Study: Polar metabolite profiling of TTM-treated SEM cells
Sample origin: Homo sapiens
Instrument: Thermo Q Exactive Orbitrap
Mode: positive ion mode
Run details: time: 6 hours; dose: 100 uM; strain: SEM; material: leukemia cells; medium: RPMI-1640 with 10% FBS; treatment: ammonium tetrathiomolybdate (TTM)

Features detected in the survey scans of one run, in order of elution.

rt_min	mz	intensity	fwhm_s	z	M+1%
8.85	317.049	3.2e5	24	-	-
8.85	253.112	1.7e5	24	-	-
8.85	354.104	1.5e5	52	-	-
8.85	381.151	1.5e5	14	-	-
8.85	384.094	1.5e5	8	-	-
8.85	294.055	1.5e5	16	-	-
8.87	257.066	6.6e5	13	-	-
8.87	371.043	5.1e5	51	-	-
8.87	171.062	3.0e5	23	-	-
8.87	457.305	2.9e5	64	-	-
8.87	391.139	2.2e5	23	-	-
8.87	354.140	2.2e5	21	-	-
8.87	297.061	1.9e5	30	-	-
8.87	470.152	1.9e5	16	-	-
8.87	353.119	1.8e5	14	-	-
8.87	112.095	1.8e5	50	-	-
8.87	401.120	1.7e5	10	-	-
8.87	269.066	1.7e5	23	-	-
8.87	374.131	1.4e5	6	-	-
8.87	145.061	1.1e5	14	-	-
8.89	265.104	6.1e5	43	-	-
8.89	360.141	3.4e5	14	-	-
8.89	248.036	2.1e5	29	-	-
8.89	270.055	2.0e5	38	-	-
8.89	330.130	1.9e5	31	-	-
8.89	333.023	1.7e5	18	-	-
8.89	305.087	1.4e5	15	-	-
8.89	272.144	1.2e5	7	-	-
8.91	270.109	4.2e5	22	-	-
8.91	373.075	3.6e5	58	-	-
8.91	333.066	2.9e5	35	-	-
8.93	213.051	3.4e5	10	-	-
8.93	396.151	2.7e5	36	-	-
8.93	253.082	2.6e5	12	-	-
8.93	157.134	1.7e5	52	-	-
8.93	100.076	9.8e4	5	-	-
8.95	117.114	4.7e5	37	-	-
8.95	158.166	3.7e5	130	-	-
8.95	686.100	2.0e5	22	-	-
8.96	332.563	6.4e5	14	-	-
8.96	444.115	3.1e5	15	-	-
8.96	428.038	2.8e5	25	-	-
8.96	329.146	2.3e5	29	-	-
8.96	256.094	2.2e5	32	-	-
8.96	482.407	2.0e5	9	-	-
8.96	277.056	1.2e5	9	-	-
8.98	368.120	5.9e5	37	-	-
8.98	110.027	3.8e5	12	-	-
8.98	313.096	2.5e5	20	-	-
8.98	542.071	2.5e5	16	-	-
8.98	153.030	2.3e5	14	-	-
8.98	73.790	2.3e5	12	-	-
8.98	73.789	1.7e5	13	-	-
8.98	295.212	1.6e5	37	-	-
8.98	114.111	1.5e5	38	-	-
8.98	103.131	1.2e5	23	-	-
9.00	147.082	7.3e5	20	-	-
9.00	344.077	3.9e5	9	-	-
9.00	366.059	2.6e5	13	-	-
9.00	462.363	2.4e5	111	-	-
9.00	231.062	2.4e5	12	-	-
9.00	237.170	2.1e5	65	-	-
9.00	789.133	2.0e5	13	-	-
9.00	502.067	1.9e5	22	-	-
9.00	243.062	1.7e5	10	-	-
9.00	286.250	1.3e5	13	-	-
9.00	536.166	1.3e5	10	-	-
9.02	458.102	1.8e5	17	-	-
9.02	127.021	1.7e5	8	-	-
9.02	103.059	1.1e5	18	-	-
9.04	183.041	4.5e5	14	-	-
9.04	148.004	3.3e5	20	-	-
9.04	522.123	2.9e5	7	-	-
9.04	108.012	2.0e5	9	-	-
9.04	195.029	1.1e5	14	-	-
9.04	112.087	1.1e5	8	-	-
9.06	293.146	2.5e5	8	-	-
9.06	251.037	2.0e5	12	-	-
9.06	80.050	1.5e5	9	-	-
9.06	99.056	1.4e5	24	-	-
9.06	127.022	1.3e5	9	-	-
9.06	288.120	1.0e5	5	-	-
9.08	147.083	9.9e5	18	-	-
9.08	315.072	5.8e5	40	-	-
9.08	250.112	5.4e5	23	-	-
9.08	131.047	4.2e5	17	-	-
9.08	130.058	2.4e5	14	-	-
9.08	295.114	1.3e5	15	-	-
9.08	130.062	1.3e5	6	-	-
9.08	193.144	1.2e5	27	-	-
9.08	190.050	1.1e5	20	-	-
9.10	167.049	3.5e5	13	-	-
9.10	151.048	1.9e5	21	-	-
9.10	155.107	1.5e5	31	-	-
9.10	109.102	1.5e5	8	-	-
9.10	126.128	1.3e5	10	-	-
9.10	123.092	1.1e5	16	-	-
9.12	358.165	2.3e5	17	-	-
9.12	449.339	1.7e5	426	-	-
9.12	85.029	1.6e5	10	-	-
9.12	260.088	1.4e5	14	-	-
9.12	188.092	1.2e5	8	-	-
9.12	414.125	1.0e5	8	-	-
9.12	122.061	9.3e4	15	-	-
9.14	138.092	3.2e5	94	-	-
9.14	225.055	2.2e5	15	-	-
9.14	155.046	2.0e5	8	-	-
9.14	398.167	1.7e5	22	-	-
9.14	497.163	1.5e5	16	-	-
9.14	344.067	1.5e5	12	-	-
9.14	169.986	1.4e5	18	-	-
9.14	311.088	1.4e5	14	-	-
9.14	198.150	1.3e5	12	-	-
9.14	403.136	1.3e5	25	-	-
9.14	445.384	1.2e5	6	-	-
9.16	473.121	8.8e5	10	1	17
9.16	331.003	1.6e5	8	-	-
9.16	404.120	1.4e5	22	-	-
9.16	345.130	1.3e5	7	-	-
9.16	456.136	1.2e5	22	-	-
9.18	116.035	8.7e5	18	-	-
9.18	226.083	1.5e5	8	-	-
9.18	147.063	1.0e5	9	-	-
9.19	87.056	9.1e5	18	-	-
9.21	177.025	1.3e5	13	-	-
9.21	247.167	1.1e5	13	-	-
9.21	482.407	1.0e5	7	-	-
9.23	245.077	5.2e5	29	-	-
9.23	448.365	1.5e5	31	-	-
9.23	428.141	1.5e5	17	-	-
9.23	126.103	9.3e4	10	-	-
9.25	347.060	2.1e5	22	-	-
9.25	416.003	1.3e5	16	-	-
9.25	536.167	1.3e5	8	-	-
9.25	72.045	1.1e5	7	-	-
9.25	277.056	1.1e5	8	-	-
9.25	304.115	1.0e5	13	-	-
9.25	272.172	9.2e4	15	-	-
9.27	285.070	1.9e5	15	-	-
9.27	207.125	1.2e5	25	-	-
9.29	363.093	9.9e5	27	1	15
9.29	361.184	4.3e5	20	-	-
9.29	247.045	2.4e5	13	-	-
9.29	223.093	2.1e5	23	-	-
9.29	162.009	1.4e5	18	-	-
9.29	326.087	1.1e5	16	-	-
9.29	538.046	9.7e4	7	-	-
9.31	403.086	4.6e5	23	-	-
9.31	345.082	4.2e5	22	-	-
9.31	327.072	3.4e5	27	-	-
9.31	299.125	2.6e5	23	-	-
9.31	265.115	2.6e5	15	-	-
9.31	402.104	1.6e5	12	-	-
9.31	238.072	1.6e5	21	-	-
9.31	356.120	1.3e5	12	-	-
9.31	286.250	1.1e5	10	-	-
9.31	426.162	1.1e5	10	-	-
9.31	128.144	1.0e5	10	-	-
9.31	272.145	1.0e5	9	-	-
9.31	287.077	9.8e4	6	-	-
9.33	722.512	2.1e5	111	-	-
9.33	299.077	1.1e5	14	-	-
9.33	169.171	1.1e5	8	-	-
9.35	87.044	1.8e5	13	-	-
9.35	256.094	1.7e5	17	-	-
9.35	236.125	1.5e5	7	-	-
9.35	337.136	1.1e5	8	-	-
9.37	433.097	2.4e5	31	-	-
9.37	332.109	1.9e5	31	-	-
9.37	213.049	1.5e5	9	-	-
9.37	248.114	1.4e5	29	-	-
9.37	206.067	1.3e5	8	-	-
9.39	191.067	4.9e5	15	-	-
9.39	312.081	3.5e5	10	-	-
9.39	101.060	2.7e5	31	-	-
9.39	287.097	1.6e5	16	-	-
9.39	341.099	1.3e5	16	-	-
9.41	100.076	2.2e5	24	-	-
9.41	145.061	2.1e5	18	-	-
9.41	267.098	2.0e5	16	-	-
9.41	248.125	1.7e5	22	-	-
9.41	253.112	1.7e5	28	-	-
9.41	370.147	1.4e5	6	-	-
9.43	215.064	6.6e5	10	-	-
9.43	246.109	5.1e5	14	-	-
9.43	537.043	4.7e5	32	-	-
9.43	306.083	2.9e5	25	-	-
9.43	249.119	2.9e5	24	-	-
9.43	210.098	2.4e5	13	-	-
9.43	365.120	1.5e5	9	-	-
9.43	434.130	1.3e5	20	-	-
9.43	283.093	1.2e5	20	-	-
9.45	405.102	4.5e5	15	-	-
9.45	273.109	4.3e5	14	-	-
9.45	228.051	4.2e5	30	-	-
9.45	333.178	1.7e5	6	-	-
9.45	365.108	1.6e5	32	-	-
9.46	203.067	8.6e5	5	-	-
9.46	159.077	8.1e5	6	-	-
9.46	189.088	7.8e5	7	-	-
9.46	193.083	7.7e5	12	-	-
9.46	143.082	7.3e5	5	-	-
9.46	201.088	6.5e5	6	-	-
9.46	96.045	6.1e5	18	-	-
9.46	328.067	5.5e5	14	-	-
9.46	212.056	5.1e5	15	-	-
9.46	185.056	4.9e5	6	-	-
9.46	167.082	4.9e5	5	-	-
9.46	528.158	4.7e5	13	-	-
9.46	119.090	4.1e5	32	-	-
9.46	184.109	3.7e5	22	-	-
9.46	274.104	3.5e5	9	-	-
9.46	226.038	3.3e5	16	-	-
9.46	338.120	3.2e5	12	-	-
9.46	245.114	2.8e5	17	-	-
9.46	340.136	2.6e5	13	-	-
9.46	558.168	2.5e5	10	-	-
9.46	166.098	2.5e5	30	-	-
9.46	343.115	2.2e5	17	-	-
9.46	227.067	2.1e5	27	-	-
9.46	213.088	2.1e5	20	-	-
9.46	228.099	2.0e5	14	-	-
9.46	275.124	1.8e5	10	-	-
9.46	287.124	1.7e5	10	-	-
9.46	195.077	1.6e5	18	-	-
9.46	120.045	1.6e5	12	-	-
9.46	284.098	1.5e5	10	-	-
9.46	333.130	1.4e5	12	-	-
9.46	500.163	1.2e5	10	-	-
9.48	214.092	8.7e5	50	-	-
9.48	150.077	8.3e5	20	-	-
9.48	136.064	8.2e5	11	-	-
9.48	375.092	4.7e5	75	-	-
9.48	130.045	4.1e5	8	-	-
9.48	145.050	3.7e5	13	-	-
9.48	115.039	3.3e5	10	-	-
9.48	145.170	2.5e5	92	-	-
9.48	146.166	2.3e5	37	-	-
9.48	87.092	2.2e5	51	-	-
9.48	256.046	2.2e5	21	-	-
9.48	89.108	2.2e5	47	-	-
9.48	373.125	1.9e5	43	-	-
9.48	498.147	1.9e5	15	-	-
9.48	347.109	1.8e5	60	-	-
9.48	227.115	1.6e5	10	-	-
9.48	473.166	1.6e5	13	-	-
9.48	299.088	1.5e5	31	-	-
9.48	313.104	1.4e5	17	-	-
9.50	131.034	6.8e5	11	-	-
9.50	274.056	6.3e5	16	-	-
9.50	110.057	5.3e5	13	-	-
9.50	110.072	5.0e5	47	-	-
9.50	538.137	4.7e5	13	-	-
9.50	330.130	4.6e5	23	-	-
9.50	171.139	3.4e5	167	-	-
9.50	271.152	3.4e5	52	-	-
9.50	85.029	3.0e5	14	-	-
9.50	473.266	3.0e5	17	-	-
9.50	169.098	2.7e5	10	-	-
9.50	127.039	2.4e5	10	-	-
9.50	192.025	2.3e5	14	-	-
9.50	266.124	2.1e5	15	-	-
9.50	159.150	2.1e5	61	-	-
9.50	201.059	2.0e5	17	-	-
9.50	153.071	1.9e5	8	-	-
9.50	152.035	1.7e5	14	-	-
9.52	132.055	5.4e5	13	-	-
9.52	238.046	4.6e5	10	-	-
9.52	130.046	3.3e5	6	-	-
9.52	317.084	2.6e5	8	-	-
9.52	130.057	2.5e5	7	-	-
9.52	322.018	2.4e5	11	-	-
9.52	198.053	2.4e5	15	-	-
9.52	234.052	2.3e5	10	-	-
9.52	359.109	1.8e5	25	-	-
9.52	155.107	1.6e5	18	-	-
9.52	184.007	1.5e5	11	-	-
9.52	294.055	1.4e5	29	-	-
9.52	172.080	1.4e5	10	-	-
9.54	516.155	5.1e5	16	-	-
9.54	164.056	4.9e5	26	-	-
9.54	530.173	2.1e5	14	-	-
9.54	272.172	2.0e5	23	-	-
9.54	166.051	1.8e5	14	-	-
9.54	279.119	1.6e5	14	-	-
9.56	184.087	4.9e5	22	-	-
9.56	194.085	4.0e5	31	-	-
9.56	107.054	2.4e5	23	-	-
9.56	313.144	2.2e5	120	-	-
9.56	286.069	1.6e5	7	-	-
9.56	421.112	1.5e5	7	-	-
9.58	395.162	1.0e6	14	-	-
9.58	380.120	5.7e5	62	-	-
9.58	298.097	4.4e5	14	-	-
9.58	263.050	4.4e5	21	-	-
9.58	126.055	3.8e5	32	-	-
9.58	391.175	3.6e5	18	-	-
9.58	284.033	3.1e5	17	-	-
9.58	145.069	3.1e5	21	-	-
9.58	144.139	2.7e5	26	-	-
9.58	353.125	2.7e5	10	-	-
9.58	164.081	2.5e5	14	-	-
9.58	236.114	2.4e5	36	-	-
9.58	188.092	2.2e5	33	-	-
9.58	246.061	2.1e5	7	-	-
9.58	213.094	1.3e5	14	-	-
9.58	73.076	1.3e5	20	-	-
9.60	339.109	8.9e5	11	-	-
9.60	191.165	2.0e5	70	-	-
9.60	277.056	1.8e5	9	-	-
9.60	193.134	1.7e5	63	-	-
9.60	80.050	1.6e5	18	-	-
9.60	214.100	1.4e5	28	-	-
9.60	181.061	1.4e5	15	-	-
9.60	112.095	1.3e5	8	-	-
9.62	185.071	9.9e5	38	-	-
9.62	389.122	3.4e5	14	-	-
9.62	247.141	3.0e5	11	-	-
9.62	151.097	2.9e5	9	-	-
9.62	164.092	1.9e5	24	-	-
9.62	275.040	1.7e5	9	-	-
9.62	452.141	1.7e5	39	-	-
9.62	283.122	1.5e5	10	-	-
9.64	114.055	4.1e5	26	-	-
9.64	244.166	1.7e5	38	-	-
9.64	160.080	1.3e5	10	-	-
9.64	140.035	1.2e5	14	-	-
9.66	710.120	9.3e5	20	-	-
9.66	156.042	5.6e5	25	-	-
9.66	234.109	1.7e5	7	-	-
9.66	313.104	1.7e5	10	-	-
9.66	117.139	1.1e5	8	-	-
9.68	184.042	2.1e5	12	-	-
9.68	252.138	1.8e5	28	-	-
9.68	184.102	1.8e5	8	-	-
9.68	239.067	1.6e5	20	-	-
9.68	345.106	1.5e5	7	-	-
9.69	748.103	1.6e5	16	-	-
9.69	146.082	1.6e5	8	-	-
9.71	563.124	5.1e5	14	-	-
9.71	273.072	3.6e5	18	-	-
9.71	355.012	2.9e5	9	-	-
9.71	164.085	2.9e5	67	-	-
9.71	692.143	2.6e5	10	-	-
9.71	237.170	2.1e5	138	-	-
9.71	359.110	1.5e5	20	-	-
9.73	139.056	7.7e5	12	-	-
9.73	88.040	7.3e5	23	-	-
9.73	376.028	4.4e5	15	-	-
9.73	528.057	3.7e5	18	-	-
9.73	301.104	3.5e5	22	-	-
9.73	315.081	3.4e5	15	-	-
9.73	560.080	2.2e5	13	-	-
9.73	170.118	2.0e5	63	-	-
9.73	296.132	1.7e5	8	-	-
9.73	837.149	1.5e5	6	-	-
9.75	332.098	5.5e5	38	-	-
9.75	274.069	3.5e5	12	-	-
9.75	234.077	3.2e5	21	-	-
9.75	543.028	2.9e5	17	-	-
9.75	424.146	2.3e5	30	-	-
9.75	430.041	2.3e5	28	-	-
9.75	192.051	2.2e5	16	-	-
9.75	273.001	2.1e5	13	-	-
9.75	315.120	1.5e5	10	-	-
9.75	424.110	1.3e5	8	-	-
9.77	691.141	5.6e5	16	-	-
9.77	370.136	4.1e5	16	-	-
9.77	404.120	3.2e5	25	-	-
9.77	74.024	3.0e5	28	-	-
9.77	184.092	2.5e5	33	-	-
9.77	530.057	2.4e5	15	-	-
9.77	185.045	1.7e5	8	-	-
9.77	434.130	1.6e5	12	-	-
9.77	284.098	1.5e5	8	-	-
9.77	356.120	1.4e5	16	-	-
9.77	211.072	1.2e5	8	-	-
9.79	310.114	7.0e5	29	-	-
9.79	711.122	2.8e5	21	-	-
9.79	336.141	2.3e5	10	-	-
9.79	140.011	2.2e5	33	-	-
9.79	241.083	1.8e5	7	-	-
9.79	309.080	1.4e5	14	-	-
9.79	420.320	1.4e5	12	-	-
9.79	203.055	1.3e5	14	-	-
9.81	222.030	7.8e5	31	-	-
9.81	173.021	7.2e5	13	-	-
9.81	166.063	4.0e5	13	-	-
9.81	716.159	2.9e5	14	-	-
9.81	72.045	2.4e5	60	-	-
9.81	361.125	1.9e5	23	-	-
9.81	529.049	1.7e5	15	-	-
9.81	303.083	1.7e5	18	-	-
9.81	158.045	1.6e5	23	-	-
9.81	264.072	1.6e5	12	-	-
9.81	307.114	1.4e5	35	-	-
9.81	137.071	1.3e5	9	-	-
9.83	98.984	6.9e5	29	-	-
9.83	448.049	5.5e5	12	-	-
9.83	86.097	3.0e5	39	-	-
